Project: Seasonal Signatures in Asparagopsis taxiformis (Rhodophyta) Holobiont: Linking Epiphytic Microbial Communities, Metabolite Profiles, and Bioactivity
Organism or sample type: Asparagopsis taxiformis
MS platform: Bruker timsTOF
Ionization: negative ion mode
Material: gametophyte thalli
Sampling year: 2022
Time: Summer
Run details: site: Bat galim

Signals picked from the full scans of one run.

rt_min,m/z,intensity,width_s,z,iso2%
10.75,592.467,1.8e3,65,-,-
10.75,615.363,1.7e3,28,-,-
10.79,130.944,3.6e3,63,-,-
10.79,187.877,2.2e3,48,-,-
10.79,279.813,1.8e3,40,-,-
10.82,495.325,3.5e3,11,-,-
10.82,527.339,3.3e3,9,-,-
10.82,513.324,3.0e3,9,-,-
10.82,186.927,3.0e3,8,-,-
10.82,118.927,2.9e3,62,-,-
10.82,258.844,2.0e3,54,-,-
10.85,605.446,2.0e3,43,-,-
10.88,746.347,2.3e3,15,-,-
10.88,433.263,1.6e3,13,-,-
10.91,732.331,2.3e3,22,-,-
10.91,127.040,1.8e3,59,-,-
10.91,671.296,1.6e3,19,-,-
10.91,487.270,1.3e3,26,-,-
10.94,462.359,4.0e3,9,-,-
10.94,665.536,3.9e3,47,1,-
10.94,885.341,3.6e3,9,-,-
10.94,359.015,3.5e3,9,-,-
10.94,485.272,3.3e3,57,-,-
10.94,755.529,2.9e3,35,1,62
10.94,605.479,2.6e3,129,-,-
10.94,115.076,1.8e3,23,-,-
10.94,601.355,1.7e3,43,-,-
10.94,253.094,1.6e3,34,-,-
10.97,718.599,4.1e3,16,3,-
10.97,611.384,3.9e3,29,1,-
10.97,680.620,3.8e3,24,1,-
10.97,537.393,3.8e3,40,1,46
10.97,759.618,3.7e3,62,1,-
10.97,738.221,3.4e3,13,-,-
10.97,515.282,3.4e3,34,-,-
10.97,719.044,3.2e3,14,-,-
10.97,141.017,3.2e3,51,-,-
10.97,721.499,3.2e3,24,1,94
10.97,718.894,3.1e3,14,-,-
10.97,718.692,3.0e3,14,2,-
10.97,284.262,3.0e3,24,-,-
10.97,740.219,3.0e3,14,-,-
10.97,383.175,2.8e3,51,-,-
10.97,705.675,2.8e3,13,-,-
10.97,618.282,2.8e3,14,-,-
10.97,647.306,2.8e3,41,-,-
10.97,704.957,2.7e3,11,-,-
10.97,718.867,2.7e3,7,3,-
10.97,719.823,2.7e3,14,-,-
10.97,585.360,2.6e3,52,-,-
10.97,731.437,2.6e3,44,1,67
10.97,718.962,2.5e3,13,-,-
10.97,718.759,2.5e3,9,-,-
10.97,718.656,2.4e3,13,-,-
10.97,553.313,2.4e3,65,-,-
10.97,704.737,2.3e3,9,-,-
10.97,194.906,2.3e3,15,-,-
10.97,555.310,2.2e3,65,-,-
10.97,720.018,2.2e3,9,-,-
10.97,779.573,2.1e3,17,-,-
10.97,720.063,2.0e3,7,-,-
10.97,797.555,1.8e3,16,-,-
10.97,237.099,1.8e3,54,-,-
10.97,343.268,1.8e3,34,-,-
10.97,713.427,1.8e3,18,-,-
10.97,801.570,1.7e3,17,-,-
10.97,171.139,1.7e3,53,-,-
10.97,655.552,1.5e3,22,-,-
10.97,671.351,1.5e3,33,-,-
10.97,886.426,1.4e3,11,-,-
11.00,403.325,4.1e3,75,-,-
11.00,726.626,3.5e3,21,1,-
11.00,657.335,3.4e3,26,1,-
11.00,443.142,3.4e3,46,-,-
11.00,704.871,3.3e3,11,3,-
11.00,719.715,3.2e3,14,-,-
11.00,718.792,3.2e3,13,3,-
11.00,577.448,3.2e3,8,-,-
11.00,845.637,3.1e3,29,1,-
11.00,705.002,3.1e3,14,-,-
11.00,704.703,3.1e3,13,3,-
11.00,704.938,3.1e3,11,2,-
11.00,719.104,3.0e3,16,-,-
11.00,705.522,2.9e3,7,-,-
11.00,719.001,2.9e3,14,-,-
11.00,718.721,2.8e3,13,-,-
11.00,704.747,2.8e3,14,3,-
11.00,704.903,2.8e3,13,-,-
11.00,719.951,2.8e3,16,-,-
11.00,719.145,2.7e3,14,-,-
11.00,718.739,2.7e3,11,3,-
11.00,719.778,2.7e3,14,3,-
11.00,719.169,2.7e3,14,2,-
11.00,718.822,2.7e3,9,-,-
11.00,717.574,2.6e3,24,-,-
11.00,705.651,2.6e3,16,3,-
11.00,735.528,2.6e3,62,1,-
11.00,705.744,2.5e3,9,-,-
11.00,719.847,2.5e3,14,-,-
11.00,705.774,2.5e3,11,-,-
11.00,704.773,2.5e3,9,-,-
11.00,720.032,2.3e3,13,-,-
11.00,719.979,2.3e3,9,-,-
11.00,705.878,2.2e3,9,-,-
11.00,174.078,2.2e3,53,-,-
11.00,199.171,2.1e3,71,-,-
11.00,705.923,2.1e3,14,-,-
11.00,421.149,2.1e3,89,-,-
11.00,554.366,2.0e3,32,-,-
11.00,514.273,1.9e3,13,-,-
11.00,773.633,1.8e3,48,-,-
11.00,821.546,1.8e3,28,-,-
11.00,722.300,1.8e3,13,-,-
11.00,740.641,1.7e3,19,-,-
11.00,425.186,1.5e3,38,-,-
11.00,633.287,1.5e3,19,-,-
11.00,695.392,1.5e3,11,-,-
11.00,639.520,1.4e3,17,-,-
11.03,539.327,3.5e3,47,1,-
11.03,561.438,3.1e3,64,-,-
11.03,121.030,3.1e3,25,-,-
11.03,704.985,2.5e3,13,-,-
11.03,580.304,2.2e3,9,-,-
11.03,755.426,2.2e3,36,-,-
11.03,747.546,2.1e3,35,-,-
11.03,669.606,2.1e3,32,-,-
11.03,705.952,2.0e3,14,-,-
11.03,363.185,1.9e3,106,-,-
11.03,704.502,1.9e3,11,3,-
11.03,311.118,1.9e3,88,-,-
11.03,625.399,1.8e3,44,-,-
11.03,591.431,1.6e3,67,-,-
11.03,531.373,1.6e3,67,-,-
11.03,421.282,1.3e3,26,-,-
11.07,555.268,3.0e3,112,1,-
11.07,426.366,2.6e3,12,-,-
11.07,411.170,2.2e3,130,-,-
11.07,669.408,2.0e3,39,-,-
11.07,714.339,2.0e3,15,-,-
11.07,171.103,1.8e3,83,-,-
11.07,651.521,1.8e3,18,-,-
11.07,665.226,1.8e3,8,-,-
11.07,115.040,1.8e3,18,-,-
11.07,569.283,1.5e3,25,-,-
11.10,645.514,1.8e3,68,-,-
11.10,226.835,1.5e3,16,-,-
11.12,465.432,3.7e3,6,-,-
11.12,692.266,3.7e3,6,-,-
11.12,129.056,3.1e3,46,-,-
11.12,702.304,2.1e3,24,-,-
11.12,637.505,2.0e3,61,-,-
11.15,463.343,2.6e3,6,-,-
11.15,614.359,2.6e3,30,-,-
11.15,172.843,2.2e3,77,-,-
11.15,218.831,2.0e3,18,-,-
11.15,144.965,1.9e3,104,-,-
11.15,615.362,1.7e3,20,-,-
11.15,487.269,1.7e3,8,-,-
11.15,365.267,1.3e3,8,-,-
11.17,299.045,3.6e3,83,-,-
11.19,535.239,2.8e3,5,-,-
11.19,533.241,2.6e3,5,-,-
11.19,575.432,2.1e3,10,-,-
11.19,885.341,1.5e3,5,-,-
11.21,660.328,2.7e3,8,-,-
11.21,584.202,2.4e3,5,-,-
11.21,451.453,2.1e3,38,-,-
11.21,439.113,1.8e3,7,-,-
11.21,670.356,1.8e3,8,-,-
11.24,302.988,2.8e3,11,-,-
11.24,395.263,1.8e3,5,-,-
11.26,320.999,4.0e3,14,-,-
11.26,254.987,1.9e3,10,-,-
11.28,439.317,2.7e3,7,-,-
11.28,570.439,2.1e3,7,-,-
11.31,460.344,3.3e3,6,-,-
11.31,487.380,2.5e3,6,-,-
11.31,869.347,2.2e3,7,-,-
11.31,584.454,1.6e3,6,-,-
11.33,313.079,2.0e3,14,-,-
11.33,239.061,1.6e3,13,-,-
11.36,708.254,1.7e3,5,-,-
11.38,391.022,3.3e3,11,-,-
11.38,556.302,2.8e3,8,-,-
11.38,332.296,1.7e3,6,-,-
11.40,496.282,3.8e3,11,-,-
11.40,298.240,2.7e3,6,-,-
11.40,405.037,2.4e3,8,-,-
11.44,579.464,1.9e3,6,-,-
11.46,505.390,1.3e3,8,-,-
11.51,570.281,2.1e3,5,-,-
11.51,572.279,1.5e3,5,-,-
11.51,236.106,1.3e3,8,-,-
11.53,720.295,3.4e3,7,-,-
11.55,411.258,1.4e3,10,-,-
11.57,196.903,2.6e3,61,-,-
11.57,234.921,2.3e3,18,-,-
11.57,314.894,2.2e3,20,-,-
11.57,174.954,2.0e3,16,-,-
11.61,154.948,3.9e3,22,-,-
